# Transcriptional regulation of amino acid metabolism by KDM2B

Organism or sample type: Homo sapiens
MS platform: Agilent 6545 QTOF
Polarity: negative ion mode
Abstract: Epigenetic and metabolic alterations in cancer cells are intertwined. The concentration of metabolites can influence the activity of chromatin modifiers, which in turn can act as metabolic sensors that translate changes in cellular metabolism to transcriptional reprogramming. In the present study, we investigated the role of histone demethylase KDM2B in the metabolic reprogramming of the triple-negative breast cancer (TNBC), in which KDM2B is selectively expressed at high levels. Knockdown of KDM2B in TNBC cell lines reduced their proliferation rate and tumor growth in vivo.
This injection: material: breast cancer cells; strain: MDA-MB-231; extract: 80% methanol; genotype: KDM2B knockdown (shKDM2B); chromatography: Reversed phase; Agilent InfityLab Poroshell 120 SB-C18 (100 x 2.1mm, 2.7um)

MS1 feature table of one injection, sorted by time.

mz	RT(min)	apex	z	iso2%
437.0230	14.89	6.6e4	-	-
489.0169	14.89	6.3e4	-	-
459.0091	14.89	5.1e4	-	-
419.0321	14.89	4.8e4	-	-
511.1406	14.89	3.5e4	-	-
466.9955	14.90	6.4e4	-	-
511.0017	14.90	6.0e4	-	-
393.0173	14.90	4.1e4	-	-
315.2541	14.90	3.4e4	-	-
627.0492	14.91	4.5e4	-	-
561.0177	14.92	6.3e4	-	-
363.0077	14.92	4.4e4	-	-
343.1587	14.92	4.3e4	-	-
703.0426	14.92	3.5e4	-	-
707.0542	14.92	3.4e4	-	-
300.9917	14.92	3.4e4	-	-
685.0516	14.92	3.3e4	-	-
102.9554	14.93	8.2e4	-	-
499.0213	14.93	5.9e4	-	-
475.0012	14.93	5.5e4	-	-
653.0454	14.94	3.3e4	-	-
333.0781	14.95	1.1e5	-	-
393.0982	14.96	9.9e4	1	-
565.0493	14.96	7.4e4	-	-
431.0145	14.96	5.9e4	-	-
509.0243	14.96	5.6e4	-	-
593.0257	14.97	5.1e4	-	-
739.0229	14.97	3.3e4	-	-
502.9953	14.98	6.2e4	-	-
695.0346	14.98	3.9e4	-	-
377.2576	14.99	4.8e4	-	-
615.0480	15.00	8.9e4	-	-
561.0174	15.00	7.0e4	1	-
501.0371	15.00	6.3e4	-	-
679.0221	15.00	6.1e4	-	-
435.0073	15.00	5.1e4	-	-
394.9953	15.00	3.4e4	-	-
701.0224	15.00	6.7e4	-	-
249.1529	15.00	6.4e4	-	-
535.0023	15.00	6.1e4	-	-
463.0212	15.00	5.5e4	-	-
545.0058	15.00	5.4e4	-	-
129.0545	15.00	4.8e4	-	-
641.0258	15.00	3.9e4	-	-
622.9948	15.00	3.4e4	-	-
743.0358	15.01	4.3e4	-	-
458.9898	15.01	3.9e4	-	-
299.2594	15.01	3.4e4	-	-
565.0120	15.03	7.1e4	-	-
363.0082	15.03	3.5e4	-	-
775.0410	15.03	3.3e4	-	-
311.2233	15.04	9.2e4	1	-
497.0061	15.04	5.5e4	-	-
315.1818	15.04	5.5e4	-	-
476.9985	15.04	4.6e4	-	-
285.1260	15.05	2.4e5	1	-
161.0443	15.05	3.7e4	-	-
287.2233	15.06	9.3e4	1	-
103.0230	15.06	7.5e4	-	-
509.0051	15.06	6.4e4	-	-
353.1801	15.06	6.0e4	-	-
540.9920	15.06	5.1e4	-	-
575.0152	15.06	4.8e4	-	-
627.0269	15.06	4.0e4	-	-
384.9931	15.06	3.5e4	-	-
241.1810	15.07	6.0e4	-	-
503.0142	15.07	5.3e4	-	-
160.9755	15.07	5.2e4	-	-
639.0274	15.07	3.9e4	-	-
273.2073	15.07	3.8e4	-	-
617.0041	15.08	4.8e4	-	-
435.0068	15.09	4.4e4	-	-
463.0017	15.09	3.8e4	-	-
413.0046	15.09	3.7e4	-	-
363.0720	15.09	3.4e4	-	-
444.9924	15.09	3.3e4	-	-
341.1792	15.10	1.1e5	1	-
471.0080	15.10	4.7e4	-	-
543.0270	15.11	4.3e4	-	-
345.1687	15.12	9.0e4	1	-
489.0167	15.12	5.3e4	-	-
571.0217	15.12	4.2e4	-	-
423.1122	15.12	3.3e4	-	-
299.2229	15.12	3.3e4	-	-
285.2071	15.13	1.3e5	1	-
679.0599	15.13	4.9e4	-	-
500.9979	15.13	4.8e4	-	-
761.0248	15.13	4.0e4	-	-
415.0021	15.13	3.8e4	-	-
215.1649	15.14	3.3e5	1	-
102.9553	15.14	8.3e4	-	-
483.1088	15.14	8.1e4	1	-
647.0134	15.14	6.1e4	-	-
589.0323	15.15	5.4e4	-	-
488.9987	15.15	4.5e4	-	-
643.0421	15.15	3.6e4	-	-
343.2130	15.16	2.5e5	1	-
364.0680	15.16	4.0e4	-	-
243.1963	15.17	1.9e5	1	-
351.0090	15.17	5.9e4	-	-
351.1850	15.17	5.7e4	-	-
477.0167	15.17	4.8e4	-	-
284.2236	15.17	4.3e4	-	-
371.0149	15.18	4.1e4	-	-
403.0020	15.18	4.0e4	-	-
117.0179	15.19	2.0e5	-	-
311.1322	15.19	1.1e5	1	-
565.0119	15.19	6.0e4	-	-
547.0027	15.19	5.6e4	-	-
663.0284	15.19	5.6e4	-	-
495.0075	15.19	5.5e4	-	-
497.0245	15.19	5.5e4	-	-
313.0790	15.19	5.5e4	-	-
501.0369	15.19	5.4e4	-	-
584.9988	15.19	5.1e4	-	-
617.0255	15.19	4.8e4	-	-
611.0152	15.19	4.6e4	-	-
502.9958	15.19	4.4e4	-	-
172.0269	15.19	4.3e4	-	-
627.0272	15.19	4.2e4	-	-
479.0141	15.19	4.2e4	-	-
713.0227	15.19	4.2e4	-	-
396.9920	15.19	4.0e4	-	-
729.0557	15.19	3.7e4	-	-
459.0090	15.19	3.4e4	-	-
461.0796	15.20	2.6e5	1	33
447.0856	15.20	2.5e5	1	-
493.0911	15.20	2.3e5	1	-
539.1132	15.20	9.7e4	1	-
206.0499	15.20	9.1e4	-	-
538.1172	15.20	8.5e4	-	-
381.1077	15.20	7.3e4	-	-
543.0080	15.20	6.7e4	-	-
469.1104	15.20	6.4e4	1	-
465.0179	15.20	6.3e4	-	-
553.1294	15.20	5.6e4	-	-
579.0086	15.20	5.4e4	-	-
638.1593	15.20	5.2e4	2	-
545.0056	15.20	5.0e4	-	-
851.2132	15.20	4.8e4	1	-
681.0168	15.20	4.0e4	-	-
339.2002	15.21	7.2e4	-	-
533.0052	15.21	5.9e4	-	-
499.0025	15.21	5.8e4	-	-
561.0175	15.21	5.3e4	1	-
557.0052	15.21	4.4e4	-	-
552.1343	15.21	4.1e4	-	-
344.0649	15.21	3.4e4	-	-
585.0180	15.22	4.7e4	-	-
687.0052	15.22	4.5e4	-	-
293.0456	15.22	4.0e4	-	-
331.2490	15.22	3.6e4	-	-
315.2543	15.23	1.2e5	-	-
467.0146	15.23	4.3e4	-	-
286.9967	15.23	4.1e4	-	-
478.9959	15.23	3.9e4	-	-
757.0499	15.23	3.6e4	-	-
779.0525	15.23	3.6e4	-	-
679.0218	15.24	6.1e4	-	-
597.0180	15.24	6.1e4	-	-
579.0288	15.24	5.5e4	-	-
419.0321	15.24	5.5e4	-	-
540.9914	15.24	5.2e4	-	-
719.0133	15.24	5.1e4	-	-
747.0465	15.24	4.5e4	-	-
751.0186	15.24	3.7e4	-	-
793.0312	15.24	3.4e4	-	-
413.0047	15.24	3.4e4	-	-
673.0316	15.24	3.4e4	-	-
498.2907	15.25	2.0e5	1	-
374.9892	15.25	3.9e4	-	-
483.0081	15.26	5.8e4	-	-
227.1647	15.26	4.8e4	-	-
649.0116	15.26	3.6e4	-	-
311.2232	15.27	1.2e5	1	-
584.9980	15.27	4.6e4	-	-
525.0176	15.27	4.2e4	-	-
761.0611	15.27	3.4e4	-	-
269.1311	15.28	2.6e5	1	-
340.1876	15.28	7.9e4	-	-
194.0295	15.28	6.6e4	-	-
477.0173	15.28	3.3e4	-	-
283.1915	15.29	9.2e4	1	-
243.1602	15.29	5.3e4	-	-
180.9880	15.29	5.1e4	-	-
589.0324	15.29	4.8e4	-	-
539.0148	15.29	4.3e4	-	-
577.0303	15.29	4.2e4	-	-
565.0492	15.29	4.2e4	-	-
541.0121	15.29	4.1e4	-	-
241.1810	15.30	5.0e4	-	-
553.0122	15.30	4.9e4	-	-
507.0071	15.30	4.2e4	-	-
403.0021	15.31	3.3e4	-	-
247.1701	15.32	6.0e4	-	-
445.0107	15.32	3.7e4	-	-
641.0249	15.32	3.3e4	-	-
327.2176	15.33	4.4e4	-	-
479.0156	15.33	4.1e4	-	-
215.1649	15.33	3.8e4	-	-
463.0014	15.33	3.6e4	-	-
466.9957	15.34	4.3e4	-	-
543.0079	15.35	4.8e4	-	-
615.0483	15.35	4.3e4	-	-
727.0391	15.35	3.4e4	-	-
461.0053	15.36	4.1e4	-	-
609.0192	15.36	3.8e4	-	-
591.0277	15.36	3.3e4	-	-
625.0100	15.36	3.3e4	-	-
471.0079	15.37	3.8e4	-	-
603.0073	15.37	3.4e4	-	-
180.8988	15.38	6.2e4	-	-
447.0277	15.38	3.6e4	-	-
559.0224	15.38	3.4e4	-	-
409.1082	15.38	8.5e4	1	-
493.0110	15.38	4.9e4	-	-
647.0138	15.38	4.1e4	-	-
595.0225	15.38	3.9e4	-	-
238.9947	15.38	3.8e4	-	-
102.9554	15.39	7.8e4	-	-
475.0018	15.39	4.1e4	-	-
661.0328	15.39	4.0e4	-	-
589.0117	15.39	3.9e4	-	-
643.0210	15.39	3.9e4	-	-
488.9988	15.39	3.6e4	-	-
563.0142	15.40	4.9e4	-	-
381.0186	15.40	4.3e4	-	-
406.9955	15.40	3.6e4	-	-
255.1963	15.41	6.7e4	1	-
531.0080	15.41	5.0e4	-	-
579.0084	15.41	4.8e4	-	-
761.0257	15.41	3.8e4	-	-
525.0176	15.41	3.5e4	-	-
351.0089	15.43	5.7e4	-	-
733.0292	15.43	5.3e4	-	-
591.0092	15.43	3.3e4	-	-
797.0434	15.44	4.2e4	-	-
553.0124	15.44	3.8e4	-	-
355.1954	15.44	7.2e4	1	-
160.9756	15.44	4.7e4	-	-
589.0307	15.44	4.2e4	-	-
495.0281	15.44	3.9e4	-	-
286.9966	15.45	4.4e4	-	-
765.0345	15.45	4.3e4	-	-
577.0125	15.45	4.2e4	-	-
825.0371	15.45	3.3e4	-	-
287.2233	15.47	8.2e4	-	-
243.1963	15.47	3.3e4	-	-
448.3074	15.48	1.3e5	1	-
267.1601	15.48	7.7e4	-	-
541.0120	15.48	4.3e4	-	-
527.0340	15.48	3.4e4	-	-
611.0166	15.48	3.3e4	-	-
351.0478	15.49	4.6e4	-	-
547.0206	15.49	4.4e4	-	-
389.2547	15.49	3.4e4	-	-
502.9951	15.50	3.6e4	-	-
192.9284	15.51	4.9e4	-	-
548.9981	15.51	3.6e4	-	-
257.0058	15.51	3.4e4	-	-
595.0215	15.51	3.3e4	-	-
262.1817	15.52	6.0e4	-	-
498.2908	15.52	4.8e4	-	-
575.0155	15.52	4.1e4	-	-
579.0285	15.52	3.7e4	-	-
441.0982	15.53	2.2e5	1	-
305.1870	15.53	1.7e5	1	-
188.9323	15.53	3.8e4	-	-
507.0076	15.53	3.4e4	-	-
407.2811	15.54	9.7e4	1	-
296.6170	15.54	4.8e4	-	-
451.0384	15.54	4.1e4	-	-
453.2868	15.55	1.9e5	1	-
281.0456	15.55	1.1e5	-	-
361.1080	15.55	4.5e4	-	-
287.0394	15.55	4.3e4	-	-
611.0343	15.55	3.7e4	-	-
729.0562	15.55	3.4e4	-	-
315.0281	15.55	3.4e4	-	-
453.0992	15.56	1.1e5	1	-
535.0201	15.56	3.6e4	-	-
341.1791	15.56	2.2e5	1	-
581.0240	15.56	4.6e4	-	-
215.1649	15.57	7.0e4	-	-
256.1919	15.57	4.5e4	-	-
241.1811	15.58	3.9e4	-	-
299.2228	15.59	3.8e4	-	-
470.0976	15.60	1.1e5	-	-
250.0570	15.61	1.6e5	-	-
160.9756	15.61	4.1e4	-	-
445.0122	15.61	3.3e4	-	-
349.0563	15.62	7.6e4	-	-
345.0615	15.62	5.5e4	-	-
497.0247	15.62	4.3e4	-	-
533.0057	15.62	4.2e4	-	-
229.1809	15.62	3.7e4	-	-
255.2330	15.63	1.2e5	-	-
579.0285	15.63	3.8e4	-	-
577.0123	15.63	3.7e4	-	-
829.0480	15.63	3.3e4	-	-
409.0940	15.64	6.6e4	1	-
180.8987	15.65	5.3e4	-	-
547.0026	15.65	3.6e4	-	-
553.0125	15.65	3.4e4	-	-
315.2547	15.66	1.4e5	1	-
206.0500	15.66	9.5e4	-	-
451.0024	15.66	3.4e4	-	-
511.0019	15.66	3.4e4	-	-
572.9992	15.67	3.4e4	-	-
286.9967	15.68	3.9e4	-	-
471.0079	15.68	3.7e4	-	-
341.1641	15.69	2.5e5	1	29
234.1860	15.69	5.4e4	-	-
435.0081	15.69	3.7e4	-	-
466.9957	15.69	3.4e4	-	-
301.2022	15.70	3.9e4	-	-
581.0052	15.70	3.4e4	-	-
313.2392	15.71	1.6e5	1	-
357.2285	15.71	3.5e4	-	-
287.2233	15.72	3.1e5	1	-
293.1795	15.73	6.0e4	-	-
291.0080	15.76	1.2e5	-	-
783.0262	15.76	3.6e4	-	-
549.0190	15.76	3.5e4	-	-
257.2121	15.78	1.3e5	1	-
161.0232	15.78	4.1e4	-	-
385.0113	15.78	3.6e4	-	-
897.0352	15.78	3.3e4	-	-
581.0246	15.78	3.3e4	-	-
451.0385	15.78	3.7e4	-	-
311.2233	15.79	6.3e4	1	-
459.0646	15.80	2.1e5	1	27
615.0083	15.81	3.6e4	-	-
357.1751	15.81	3.3e4	-	-
467.0146	15.83	3.6e4	-	-
470.0878	15.87	1.7e5	1	-
349.1801	15.87	4.5e4	-	-
273.1273	15.87	3.9e4	-	-
291.1600	15.88	3.0e5	1	-
343.2130	15.89	4.3e4	-	-
161.0233	15.89	4.2e4	-	-
451.0024	15.89	3.7e4	-	-
351.0088	15.91	4.8e4	-	-
397.0312	15.91	3.4e4	-	-
485.0052	15.91	3.3e4	-	-
351.0477	15.93	5.5e4	-	-
413.0249	15.93	3.7e4	-	-
241.1810	15.94	1.4e5	-	-
255.1966	15.94	5.1e4	-	-
325.1484	15.94	3.4e4	-	-
385.0111	15.96	3.6e4	-	-
136.9087	15.96	3.3e4	-	-
565.0120	15.98	4.0e4	-	-
315.2547	15.98	2.9e5	1	-
222.0249	15.99	4.4e4	-	-
329.2337	16.00	9.0e4	1	-
144.9907	16.02	1.0e5	-	-
327.2178	16.02	5.1e4	-	-
351.0087	16.02	5.1e4	-	-
188.9323	16.02	4.2e4	-	-
847.0399	16.02	3.3e4	-	-
160.9754	16.04	4.1e4	-	-
273.1272	16.04	3.7e4	-	-
291.1602	16.05	3.0e5	1	-
206.0500	16.07	9.9e4	-	-
257.0061	16.07	4.0e4	-	-
257.2123	16.07	3.5e4	-	-
192.9283	16.08	5.5e4	-	-
417.0001	16.08	3.9e4	-	-
206.0166	16.10	8.5e4	-	-
145.0281	16.10	8.4e4	-	-
461.0058	16.11	3.3e4	-	-
439.1190	16.12	2.6e5	1	-
311.2232	16.12	7.0e4	1	-
144.9907	16.15	9.3e4	-	-
291.0079	16.15	1.4e5	-	-
321.2111	16.16	1.1e5	-	-
317.1869	16.19	1.3e5	1	-
246.1859	16.19	3.8e4	-	-
269.2125	16.20	3.3e5	-	-
371.2436	16.20	6.6e4	1	-
255.1962	16.20	5.9e4	-	-
381.1128	16.20	5.0e4	-	-
467.1134	16.20	3.6e4	-	-
229.1807	16.21	5.3e4	-	-
547.0211	16.21	3.7e4	-	-
287.2232	16.23	1.8e5	-	-
333.1353	16.23	1.0e5	-	-
409.1085	16.23	6.0e4	1	-
501.0364	16.23	3.4e4	-	-
277.1920	16.24	5.9e4	-	-
815.0352	16.24	3.3e4	-	-
415.3188	16.25	3.2e5	1	-
427.0998	16.25	2.9e5	1	-
307.1585	16.25	1.3e5	1	-
313.2392	16.25	1.0e5	1	-
473.1041	16.25	6.8e4	1	-
295.0604	16.25	5.5e4	-	-
355.1952	16.27	4.9e4	-	-
417.0002	16.27	3.7e4	-	-
